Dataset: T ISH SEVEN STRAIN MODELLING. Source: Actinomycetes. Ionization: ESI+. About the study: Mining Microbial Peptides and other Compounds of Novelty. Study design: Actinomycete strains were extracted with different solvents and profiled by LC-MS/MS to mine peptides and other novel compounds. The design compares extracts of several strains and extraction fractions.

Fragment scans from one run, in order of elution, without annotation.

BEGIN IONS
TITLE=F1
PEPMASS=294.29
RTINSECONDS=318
221.28 999
201.98 575
294.30 473
196.60 321
202.07 157
201.90 139
196.68 109
196.56 90
87.38 58
82.99 56
110.84 31
219.41 30
117.78 26
254.51 25
189.27 25
274.74 25
129.23 25
130.07 24
END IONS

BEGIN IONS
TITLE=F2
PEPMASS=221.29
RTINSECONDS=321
221.28 999
201.98 558
196.61 323
202.07 149
73.57 143
201.90 139
196.53 111
196.69 106
196.56 81
196.66 68
73.58 67
87.38 62
82.99 59
73.57 55
221.24 46
196.71 34
87.36 30
84.13 30
END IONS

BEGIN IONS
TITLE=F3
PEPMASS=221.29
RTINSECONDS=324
221.29 999
201.98 558
196.61 326
73.57 153
196.53 117
196.69 82
87.38 71
82.99 68
87.41 40
137.98 32
53.22 30
110.55 28
59.86 28
76.90 26
178.13 24
152.99 24
END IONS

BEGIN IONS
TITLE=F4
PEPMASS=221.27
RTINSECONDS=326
221.28 999
201.99 558
196.61 313
73.57 123
196.53 123
196.69 103
87.38 63
82.99 51
183.53 32
53.21 28
68.96 27
62.24 26
219.09 24
50.07 24
52.06 24
56.95 22
END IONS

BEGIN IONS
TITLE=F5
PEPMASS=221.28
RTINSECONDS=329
221.28 999
201.99 577
196.61 327
201.90 164
202.07 154
73.58 121
196.53 116
196.69 114
73.57 88
196.56 73
73.57 69
87.38 65
196.66 54
73.58 53
82.99 53
87.41 40
73.56 37
196.64 34
END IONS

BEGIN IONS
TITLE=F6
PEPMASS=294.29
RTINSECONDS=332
221.28 999
201.99 564
294.28 462
196.61 325
73.57 155
196.69 103
196.53 101
87.38 61
82.99 61
87.36 34
130.96 28
90.22 27
91.58 25
176.65 24
110.12 23
98.58 21
70.52 21
END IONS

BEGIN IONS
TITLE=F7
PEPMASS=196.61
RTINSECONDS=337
196.61 999
55.32 569
73.57 523
196.69 324
196.53 297
87.38 207
83.00 197
183.09 95
155.93 93
183.52 90
95.19 85
175.51 83
89.93 81
134.82 79
END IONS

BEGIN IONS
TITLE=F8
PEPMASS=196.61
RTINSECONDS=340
196.61 999
55.32 536
73.57 420
196.69 349
196.53 342
87.38 231
83.00 135
183.52 127
62.96 84
79.82 84
87.90 76
122.11 75
68.00 69
53.05 62
END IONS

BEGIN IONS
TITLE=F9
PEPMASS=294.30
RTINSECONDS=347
221.29 999
201.99 573
294.29 457
196.61 338
202.07 164
201.90 158
73.57 145
196.53 106
196.69 94
221.26 68
221.32 68
196.56 68
87.38 62
196.66 61
73.57 54
82.99 46
294.34 41
87.40 38
END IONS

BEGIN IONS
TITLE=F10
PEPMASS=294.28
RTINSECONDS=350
221.29 999
201.99 567
294.24 475
196.61 312
201.91 179
202.07 159
73.56 135
196.53 108
196.69 104
196.56 94
87.38 69
82.99 67
196.66 62
87.41 47
182.82 38
87.36 36
196.48 33
221.31 32
END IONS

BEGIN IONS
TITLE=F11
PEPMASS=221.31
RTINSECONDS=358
221.31 999
201.99 557
196.61 312
202.07 151
201.90 147
196.53 111
73.57 109
73.56 82
196.69 77
87.38 76
196.56 70
196.66 67
83.00 52
183.53 42
87.41 39
196.64 33
91.59 27
182.89 26
END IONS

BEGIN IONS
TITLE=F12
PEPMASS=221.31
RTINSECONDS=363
221.31 999
201.99 566
196.61 327
73.55 141
196.69 111
196.53 111
87.38 69
83.00 61
183.45 29
91.75 27
135.34 25
115.70 25
144.99 21
139.85 21
50.08 20
END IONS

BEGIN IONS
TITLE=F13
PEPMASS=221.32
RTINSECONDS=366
221.32 999
201.99 563
196.61 314
202.07 153
201.90 145
196.69 107
196.53 106
73.55 94
196.56 83
87.38 79
83.00 63
196.66 52
87.36 46
196.64 39
202.34 34
83.72 31
89.71 27
159.91 25
END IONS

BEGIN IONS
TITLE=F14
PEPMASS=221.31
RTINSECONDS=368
221.30 999
201.99 554
196.61 317
201.91 165
73.56 132
202.07 129
196.69 90
196.53 88
196.56 78
87.38 66
73.55 63
196.66 60
83.00 54
196.71 48
87.36 34
87.41 33
183.29 31
126.27 31
END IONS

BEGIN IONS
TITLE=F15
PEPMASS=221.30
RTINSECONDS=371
221.30 999
201.99 553
196.61 318
73.56 165
201.90 159
202.07 145
196.53 102
196.69 93
196.56 78
83.00 62
87.38 59
196.65 52
87.40 42
196.70 37
87.36 34
196.48 27
183.43 27
139.64 26
END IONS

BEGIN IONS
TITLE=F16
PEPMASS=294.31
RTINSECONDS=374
221.28 999
201.99 552
294.30 461
196.61 329
201.90 159
202.07 151
294.33 150
196.69 102
196.53 99
196.56 87
294.24 63
196.66 59
83.00 57
87.38 53
87.36 40
183.50 33
201.64 32
87.17 29
END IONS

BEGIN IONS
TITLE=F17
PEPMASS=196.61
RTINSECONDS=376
196.61 999
73.57 464
55.32 461
196.69 251
196.53 240
87.38 220
83.00 181
183.50 100
115.79 83
176.07 77
121.99 65
143.12 60
END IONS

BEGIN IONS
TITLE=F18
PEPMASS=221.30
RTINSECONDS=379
221.30 999
201.98 557
196.61 313
73.56 169
196.53 100
196.69 82
83.00 79
87.38 66
183.50 36
196.49 36
107.08 31
132.96 25
77.95 24
168.96 23
68.91 23
161.99 22
88.97 21
END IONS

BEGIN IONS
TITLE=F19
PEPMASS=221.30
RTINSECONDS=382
221.30 999
201.99 548
196.61 317
201.90 168
202.07 152
73.56 145
196.69 102
196.53 97
196.56 90
87.38 77
83.00 62
196.66 62
196.64 49
183.50 43
196.52 40
87.41 32
204.40 30
91.18 27
END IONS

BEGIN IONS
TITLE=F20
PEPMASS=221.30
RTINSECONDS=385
221.29 999
201.99 577
196.61 310
201.91 159
202.07 146
73.56 142
196.53 111
196.69 100
196.56 76
87.38 59
196.66 56
83.00 51
73.56 41
201.96 34
87.41 33
99.37 29
187.19 29
144.52 28
END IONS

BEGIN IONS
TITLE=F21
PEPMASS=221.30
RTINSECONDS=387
221.29 999
201.99 568
196.61 316
196.53 110
73.58 107
196.69 102
83.00 61
87.38 55
183.07 40
178.18 29
140.18 26
54.95 26
193.05 26
129.97 23
203.80 21
END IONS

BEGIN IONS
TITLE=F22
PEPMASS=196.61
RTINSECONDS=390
196.61 999
55.32 530
73.58 518
196.69 330
196.53 310
196.56 236
87.38 233
196.66 168
83.00 163
73.57 138
183.50 109
196.48 101
87.36 101
87.41 90
74.23 85
110.33 81
91.99 79
159.25 78
END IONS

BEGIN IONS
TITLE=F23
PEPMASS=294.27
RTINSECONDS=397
221.29 999
201.98 562
294.26 402
196.61 313
73.57 116
196.53 110
196.69 109
87.38 77
83.00 62
183.51 35
110.56 30
182.86 26
213.02 26
255.28 25
175.85 25
126.92 23
266.03 21
211.02 21
END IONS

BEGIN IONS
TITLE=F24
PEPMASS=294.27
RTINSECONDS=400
221.30 999
201.98 559
294.27 478
196.61 319
202.07 159
73.57 157
201.90 152
196.69 104
196.53 97
196.56 84
294.24 67
196.66 64
87.38 59
83.00 57
73.56 43
87.36 41
196.48 40
286.21 33
END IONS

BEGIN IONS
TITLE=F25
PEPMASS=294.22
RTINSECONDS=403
221.30 999
201.98 578
294.24 492
196.61 312
73.56 147
196.53 103
196.69 101
83.00 58
87.38 56
188.34 28
77.10 26
141.10 25
222.97 25
270.88 25
207.93 25
150.97 24
95.12 24
200.14 24
END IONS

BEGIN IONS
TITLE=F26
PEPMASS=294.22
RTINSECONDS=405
221.30 999
201.99 569
294.23 458
196.61 328
73.56 129
196.53 106
196.69 89
87.38 72
83.00 62
183.51 34
89.90 28
146.89 25
265.01 23
END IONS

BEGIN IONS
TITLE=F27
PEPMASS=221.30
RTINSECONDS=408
221.30 999
201.99 571
196.61 325
73.55 105
196.53 99
196.69 94
83.00 60
87.38 55
89.93 36
140.38 27
182.86 27
198.87 26
115.16 26
104.02 24
182.15 24
127.94 23
61.00 21
END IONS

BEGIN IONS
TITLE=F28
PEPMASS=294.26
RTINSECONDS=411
221.29 999
201.99 572
294.25 478
196.61 325
73.56 167
202.07 157
201.90 148
196.69 98
196.53 84
196.56 75
87.38 74
196.66 61
83.00 55
87.36 45
183.30 35
196.58 34
196.59 34
196.64 33
END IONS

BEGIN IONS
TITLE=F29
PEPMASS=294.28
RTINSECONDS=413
221.31 999
201.99 572
294.26 441
196.61 312
196.69 105
196.53 104
83.00 67
87.38 66
183.51 38
91.11 31
88.01 29
177.96 29
171.16 29
89.90 26
138.00 26
154.55 25
277.21 23
END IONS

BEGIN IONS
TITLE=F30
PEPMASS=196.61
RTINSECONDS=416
196.61 999
55.33 608
73.57 470
196.53 380
196.69 359
87.38 177
83.00 175
183.51 108
171.69 91
113.38 91
54.03 78
106.99 75
END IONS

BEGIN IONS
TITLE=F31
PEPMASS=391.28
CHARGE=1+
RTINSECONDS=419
221.30 999
201.99 576
294.27 471
196.61 318
331.99 180
201.91 155
202.07 142
149.02 115
196.53 105
196.69 100
196.56 77
294.31 48
312.04 46
196.66 46
363.84 40
196.70 38
359.51 36
167.04 33
END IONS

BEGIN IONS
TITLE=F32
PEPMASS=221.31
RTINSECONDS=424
221.31 999
201.99 567
196.61 326
202.08 165
201.91 147
73.57 138
196.69 121
196.53 112
196.56 97
87.38 73
82.99 50
196.66 49
73.58 49
73.56 38
221.36 37
183.59 35
87.41 33
73.55 32
END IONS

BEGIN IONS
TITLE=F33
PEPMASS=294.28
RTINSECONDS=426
221.30 999
201.99 561
294.30 479
196.61 300
73.58 153
196.69 117
196.53 102
87.38 70
83.00 52
183.51 27
282.41 26
232.35 26
246.09 24
261.71 22
161.16 22
165.17 22
END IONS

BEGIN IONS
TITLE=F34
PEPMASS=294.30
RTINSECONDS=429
221.30 999
201.99 569
294.28 502
196.61 324
73.57 169
196.53 113
196.69 87
87.38 69
83.00 51
210.34 29
110.74 29
110.28 24
197.94 22
169.09 22
END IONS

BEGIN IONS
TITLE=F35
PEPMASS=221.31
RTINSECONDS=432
221.32 999
201.99 566
196.62 305
202.07 173
73.58 171
201.91 160
196.70 98
196.57 92
196.54 89
87.39 74
83.00 65
196.66 59
73.58 49
196.52 43
140.47 36
138.60 33
196.65 31
196.45 31
END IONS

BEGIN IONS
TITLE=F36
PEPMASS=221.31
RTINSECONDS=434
221.31 999
201.99 570
196.61 321
201.91 139
196.53 101
196.69 101
73.58 82
73.57 75
83.00 71
87.38 66
147.99 29
54.23 29
155.15 26
78.11 25
209.83 23
100.90 23
211.00 22
104.85 22
END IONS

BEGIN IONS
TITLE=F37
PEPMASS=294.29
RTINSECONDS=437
221.31 999
201.99 567
294.29 488
196.61 319
73.57 167
196.69 105
196.53 100
87.38 79
83.00 52
196.48 36
248.53 26
132.59 26
238.30 25
END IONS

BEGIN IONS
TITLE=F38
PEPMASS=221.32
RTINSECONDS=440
221.32 999
201.99 570
196.61 299
73.56 160
196.69 103
196.53 102
87.38 55
83.00 50
183.51 33
138.17 28
93.03 28
89.90 27
100.96 26
158.14 24
88.02 24
54.95 19
END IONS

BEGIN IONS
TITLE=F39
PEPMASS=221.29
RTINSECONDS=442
221.30 999
201.99 551
196.62 313
73.57 150
196.54 113
196.70 96
87.39 72
82.99 52
73.56 48
196.75 39
131.87 34
135.90 30
211.06 24
54.95 24
158.01 22
END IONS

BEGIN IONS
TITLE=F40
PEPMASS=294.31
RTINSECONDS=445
221.29 999
201.99 559
294.29 443
196.62 315
201.91 159
202.08 155
73.57 139
196.70 110
196.54 101
294.33 100
294.25 89
87.39 73
196.57 69
196.66 60
82.99 54
294.20 49
73.57 45
196.65 39
END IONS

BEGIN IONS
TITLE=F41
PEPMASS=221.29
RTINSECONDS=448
221.29 999
201.99 561
196.61 326
73.57 139
196.69 97
196.53 97
87.38 58
82.99 51
183.51 36
89.93 29
94.27 29
133.87 26
139.41 25
105.04 25
72.97 21
END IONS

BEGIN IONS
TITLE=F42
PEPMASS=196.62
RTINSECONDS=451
196.62 999
55.32 524
196.54 342
196.70 314
73.57 307
73.57 303
196.57 253
87.38 204
82.99 202
196.66 173
183.51 97
87.40 95
183.44 90
195.09 88
196.78 87
194.63 79
177.87 78
143.74 78
END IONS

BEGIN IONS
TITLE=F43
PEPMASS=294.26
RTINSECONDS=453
221.29 999
201.99 562
294.26 471
196.61 317
73.56 149
196.53 104
196.69 104
87.38 64
82.99 55
87.41 33
162.53 29
281.12 25
103.95 25
107.09 24
105.88 22
222.76 22
END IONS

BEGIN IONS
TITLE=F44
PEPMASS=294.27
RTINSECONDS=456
221.29 999
201.99 569
294.26 435
196.61 323
202.07 158
201.90 155
294.29 124
196.70 99
196.53 94
87.38 71
196.66 70
82.99 61
196.57 58
202.01 42
196.64 42
294.18 40
87.41 39
294.32 35
END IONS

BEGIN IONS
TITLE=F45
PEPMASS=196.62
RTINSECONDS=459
196.61 999
55.32 493
73.57 486
196.53 357
196.69 294
87.38 242
196.57 241
196.66 234
82.99 185
87.41 126
87.36 101
183.50 98
156.99 91
147.67 81
57.09 80
87.40 79
141.49 76
127.55 72
END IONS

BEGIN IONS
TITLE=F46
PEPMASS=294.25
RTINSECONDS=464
221.29 999
201.99 557
294.27 407
196.62 317
201.91 159
202.08 158
196.54 94
196.70 92
294.21 90
294.31 89
196.57 80
82.99 67
87.39 55
196.67 49
294.34 37
183.49 34
87.36 33
86.55 31
END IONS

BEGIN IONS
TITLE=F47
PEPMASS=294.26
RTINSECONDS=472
221.29 999
201.99 574
294.25 453
196.61 300
202.08 171
201.91 155
73.56 124
196.53 108
196.69 94
196.66 88
87.38 73
196.57 67
82.99 56
294.30 53
294.18 37
87.40 35
202.16 34
87.36 32
END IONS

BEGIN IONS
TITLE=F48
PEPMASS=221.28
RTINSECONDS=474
221.29 999
201.99 561
196.61 312
73.57 173
201.91 163
202.07 162
196.69 94
196.53 85
196.57 84
83.00 58
87.38 55
196.66 55
87.41 38
89.89 36
196.52 35
183.48 35
202.16 34
196.71 31
END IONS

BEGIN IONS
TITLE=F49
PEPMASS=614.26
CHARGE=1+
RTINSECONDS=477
221.29 999
201.99 572
294.26 478
196.61 331
331.98 182
202.07 154
201.91 146
196.53 100
196.69 89
294.23 72
561.78 72
196.57 68
586.27 66
451.20 59
196.66 50
561.01 44
562.18 38
363.84 35
END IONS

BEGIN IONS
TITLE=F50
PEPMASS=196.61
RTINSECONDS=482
196.62 999
55.33 489
73.57 421
196.54 348
196.70 296
82.99 240
87.39 221
183.47 115
194.31 97
71.95 80
163.98 72
62.06 70
100.09 65
END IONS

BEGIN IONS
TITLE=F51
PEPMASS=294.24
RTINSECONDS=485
221.31 999
201.99 574
294.28 396
196.62 323
202.08 167
73.57 116
196.70 108
196.54 102
87.39 57
83.00 54
89.64 27
106.74 27
268.93 25
END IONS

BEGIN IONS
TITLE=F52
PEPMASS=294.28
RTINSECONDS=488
221.31 999
201.99 575
294.29 480
196.61 318
73.57 162
196.53 103
196.69 102
83.00 57
87.38 56
183.40 36
107.77 31
226.91 30
77.11 28
138.01 26
125.88 23
253.19 23
END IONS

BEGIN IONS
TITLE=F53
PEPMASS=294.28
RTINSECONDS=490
221.30 999
201.99 559
294.25 491
196.61 319
73.56 166
201.91 165
202.08 150
196.53 109
196.69 94
196.56 75
87.38 65
82.99 60
196.66 58
201.83 34
183.47 31
196.51 31
221.44 30
87.41 27
END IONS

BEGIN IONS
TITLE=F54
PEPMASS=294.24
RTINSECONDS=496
221.31 999
201.99 585
294.24 453
196.62 313
73.56 128
196.69 112
196.54 98
87.38 68
83.00 61
183.40 37
138.00 27
85.81 25
188.85 25
74.98 23
END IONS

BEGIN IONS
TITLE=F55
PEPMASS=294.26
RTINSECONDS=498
221.31 999
201.99 559
294.27 443
196.61 317
201.91 162
202.08 155
73.57 130
196.69 106
196.53 102
196.56 72
87.38 67
83.00 64
87.41 39
221.28 39
196.64 37
196.66 36
87.36 33
75.05 27
END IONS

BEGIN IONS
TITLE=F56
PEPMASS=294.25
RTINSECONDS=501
221.30 999
201.99 580
294.26 494
196.62 332
73.56 168
196.54 116
196.70 98
87.39 62
83.00 57
87.36 40
191.84 30
274.52 27
84.28 25
99.95 25
115.93 24
89.00 21
END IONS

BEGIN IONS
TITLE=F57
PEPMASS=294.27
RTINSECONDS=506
221.31 999
201.99 543
294.24 461
196.61 316
201.91 167
73.56 150
196.69 108
196.54 95
82.99 64
87.38 63
245.34 31
183.40 29
248.25 27
164.14 26
138.00 25
247.78 25
120.08 24
END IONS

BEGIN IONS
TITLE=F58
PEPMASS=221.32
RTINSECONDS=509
221.32 999
201.99 567
196.62 306
73.56 155
201.91 154
196.69 103
196.54 85
87.38 62
83.00 56
183.47 38
87.36 34
183.04 28
80.00 26
138.00 25
153.89 24
167.08 23
63.91 22
97.92 21
END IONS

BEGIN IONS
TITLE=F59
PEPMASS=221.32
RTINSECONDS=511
221.32 999
201.99 563
196.61 324
202.08 155
73.57 142
196.53 96
196.69 87
83.00 67
87.38 56
183.40 33
175.88 28
92.00 25
90.03 25
155.02 24
126.92 20
END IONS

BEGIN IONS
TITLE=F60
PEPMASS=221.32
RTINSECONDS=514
221.32 999
202.00 572
196.62 325
73.56 138
196.54 107
196.70 102
87.39 71
73.57 58
83.00 55
183.47 39
121.29 33
173.80 24
111.96 24
185.83 23
141.92 22
144.06 19
END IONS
